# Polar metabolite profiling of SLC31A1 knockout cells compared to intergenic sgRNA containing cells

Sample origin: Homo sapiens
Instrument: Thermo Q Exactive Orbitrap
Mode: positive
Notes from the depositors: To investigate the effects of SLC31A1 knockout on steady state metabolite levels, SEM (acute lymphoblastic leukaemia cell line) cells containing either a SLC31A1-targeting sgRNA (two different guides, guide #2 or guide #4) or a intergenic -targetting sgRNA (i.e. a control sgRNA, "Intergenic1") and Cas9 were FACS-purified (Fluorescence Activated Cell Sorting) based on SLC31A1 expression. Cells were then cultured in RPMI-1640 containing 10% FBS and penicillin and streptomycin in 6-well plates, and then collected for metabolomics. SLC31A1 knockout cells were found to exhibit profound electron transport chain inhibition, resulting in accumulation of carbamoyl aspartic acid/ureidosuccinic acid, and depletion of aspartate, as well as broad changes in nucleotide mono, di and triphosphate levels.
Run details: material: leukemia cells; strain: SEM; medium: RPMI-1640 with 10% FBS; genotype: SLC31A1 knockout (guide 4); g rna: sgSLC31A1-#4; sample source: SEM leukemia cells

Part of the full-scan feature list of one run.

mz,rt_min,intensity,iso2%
301.066,11.22,4.5e5,-
171.029,11.22,3.5e5,-
125.035,11.22,3.2e5,-
375.102,11.22,2.6e5,-
294.081,11.24,2.2e6,-
319.063,11.24,8.2e5,-
398.071,11.24,8.1e5,-
304.066,11.24,7.4e5,-
442.063,11.24,4.7e5,-
993.505,11.24,3.5e5,-
392.081,11.24,2.9e5,-
442.097,11.24,2.4e5,-
352.066,11.24,2.4e5,-
246.985,11.24,2.3e5,-
339.082,11.24,2.2e5,-
357.092,11.26,9.0e5,-
348.092,11.26,8.2e5,-
388.087,11.26,6.0e5,-
221.077,11.26,5.9e5,-
710.792,11.26,3.7e5,-
118.050,11.26,2.4e5,-
289.074,11.26,2.3e5,-
447.018,11.26,2.3e5,-
478.119,11.26,2.3e5,-
100.039,11.26,2.2e5,-
306.081,11.28,1.3e6,-
362.107,11.28,6.5e5,-
321.092,11.28,4.3e5,-
291.129,11.30,1.2e6,-
289.053,11.30,8.4e5,-
378.102,11.30,8.2e5,-
358.076,11.30,5.0e5,-
299.037,11.30,4.5e5,-
173.056,11.30,3.1e5,-
448.108,11.30,2.9e5,-
150.040,11.30,2.4e5,-
267.071,11.30,2.3e5,-
334.076,11.32,7.9e5,-
387.102,11.32,2.5e5,-
280.066,11.34,9.8e5,-
828.756,11.34,6.5e5,-
292.066,11.34,6.4e5,-
237.050,11.34,4.0e5,-
382.077,11.34,2.6e5,-
303.047,11.34,2.4e5,-
125.071,11.36,1.4e6,-
352.087,11.36,8.5e5,-
710.649,11.36,7.5e5,-
396.113,11.36,7.4e5,-
447.124,11.36,5.7e5,-
372.092,11.36,5.6e5,-
621.943,11.36,5.0e5,-
141.066,11.36,3.1e5,-
319.113,11.36,3.1e5,-
174.040,11.36,2.6e5,-
828.422,11.38,1.4e6,-
277.066,11.38,5.7e5,-
414.124,11.38,2.7e5,-
419.080,11.38,2.3e5,-
199.032,11.39,2.1e6,-
621.567,11.39,1.8e6,-
159.040,11.39,1.5e6,-
88.039,11.39,9.6e5,-
116.034,11.39,3.8e5,-
240.050,11.39,3.7e5,-
247.056,11.39,3.3e5,-
621.192,11.41,1.9e6,-
621.066,11.41,9.6e5,-
621.818,11.41,7.6e5,-
233.077,11.41,3.6e5,-
131.045,11.41,2.7e5,-
175.144,11.41,2.6e5,-
207.040,11.41,2.3e5,-
709.646,11.43,1.7e6,-
205.082,11.43,3.3e5,-
619.192,11.43,2.5e5,-
327.080,11.45,8.7e5,-
390.102,11.45,6.9e5,-
347.059,11.45,2.5e5,-
379.086,11.45,2.3e5,-
78.897,11.45,2.2e5,-
490.119,11.45,2.2e5,-
360.113,11.47,1.8e6,-
827.921,11.47,1.7e6,-
362.119,11.47,9.4e5,-
243.144,11.47,7.9e5,-
827.753,11.47,7.2e5,-
283.056,11.47,6.0e5,-
213.087,11.47,4.9e5,-
333.042,11.47,4.2e5,-
249.071,11.47,4.2e5,-
381.042,11.47,4.0e5,-
993.704,11.47,3.0e5,-
442.119,11.47,2.9e5,-
78.881,11.47,2.3e5,-
828.088,11.49,1.9e6,-
365.068,11.49,1.8e6,-
307.065,11.49,1.5e6,-
710.505,11.49,1.4e6,-
434.105,11.49,6.8e5,-
325.076,11.49,4.2e5,-
404.025,11.49,2.4e5,-
203.150,11.51,1.2e6,-
243.050,11.51,7.2e5,-
261.060,11.51,3.0e5,-
277.103,11.53,1.1e6,-
192.050,11.53,8.1e5,-
418.097,11.53,4.1e5,-
267.061,11.55,1.3e6,-
99.044,11.55,3.4e5,-
146.045,11.55,2.8e5,-
183.029,11.55,2.4e5,-
329.048,11.55,2.4e5,-
290.087,11.57,1.5e6,-
298.076,11.57,6.0e5,-
157.170,11.57,3.3e5,-
301.055,11.57,2.9e5,-
993.905,11.57,2.2e5,-
256.045,11.59,4.6e5,-
140.034,11.59,3.9e5,-
356.060,11.59,3.7e5,-
344.060,11.59,3.7e5,-
298.055,11.59,3.1e5,-
370.076,11.59,3.0e5,-
331.077,11.59,2.6e5,-
186.040,11.61,1.4e6,-
286.055,11.61,6.5e5,-
213.050,11.61,5.1e5,-
302.050,11.61,3.6e5,-
384.092,11.61,2.9e5,-
184.024,11.61,2.8e5,-
393.112,11.61,2.7e5,-
168.029,11.61,2.6e5,-
181.008,11.61,2.3e5,-
215.055,11.61,2.2e5,-
346.076,11.63,6.3e5,-
376.087,11.63,6.1e5,-
354.082,11.63,4.5e5,-
436.108,11.63,4.0e5,-
265.055,11.63,2.9e5,-
288.071,11.65,2.2e6,-
411.124,11.65,1.0e6,-
370.097,11.65,3.9e5,-
227.066,11.65,3.0e5,-
358.097,11.65,2.6e5,-
162.069,11.65,2.3e5,-
217.045,11.65,2.2e5,-
328.066,11.66,4.1e5,-
253.045,11.66,2.5e5,-
241.045,11.68,3.3e5,-
209.056,11.68,3.1e5,-
386.071,11.68,3.0e5,-
337.087,11.68,2.4e5,-
200.111,11.70,5.6e5,-
289.066,11.70,4.8e5,-
361.087,11.70,2.8e5,-
309.092,11.70,2.6e5,-
115.039,11.72,4.8e5,-
182.091,11.72,3.3e5,-
364.087,11.76,6.6e5,-
245.027,11.78,9.6e5,-
180.095,11.78,2.2e5,-
274.067,11.80,3.1e5,-
404.081,11.80,3.0e5,-
336.092,11.82,1.8e6,-
382.097,11.82,4.6e5,-
187.035,11.82,4.4e5,-
319.076,11.82,2.8e5,-
117.055,11.82,2.6e5,-
303.032,11.82,2.4e5,-
252.071,11.84,1.9e6,-
310.076,11.84,1.8e6,-
218.066,11.84,9.9e5,-
234.061,11.84,8.5e5,-
243.061,11.84,7.5e5,-
214.071,11.84,6.6e5,-
446.092,11.84,2.5e5,-
452.103,11.84,2.2e5,-
240.071,11.86,9.4e5,-
190.071,11.86,6.2e5,-
362.071,11.86,3.8e5,-
341.050,11.86,2.4e5,-
262.056,11.86,2.2e5,-
313.066,11.88,1.6e6,-
340.087,11.88,9.3e5,-
354.102,11.88,8.0e5,-
223.045,11.88,6.4e5,-
443.051,11.88,5.3e5,-
247.045,11.88,4.1e5,-
172.024,11.88,4.0e5,-
314.050,11.88,3.8e5,-
187.024,11.88,3.1e5,-
295.056,11.88,3.0e5,-
374.071,11.88,2.9e5,-
380.081,11.88,2.5e5,-
323.045,11.88,2.2e5,-
190.035,11.90,1.4e6,-
225.072,11.90,9.6e5,-
434.092,11.90,2.7e5,-
205.034,11.90,2.5e5,-
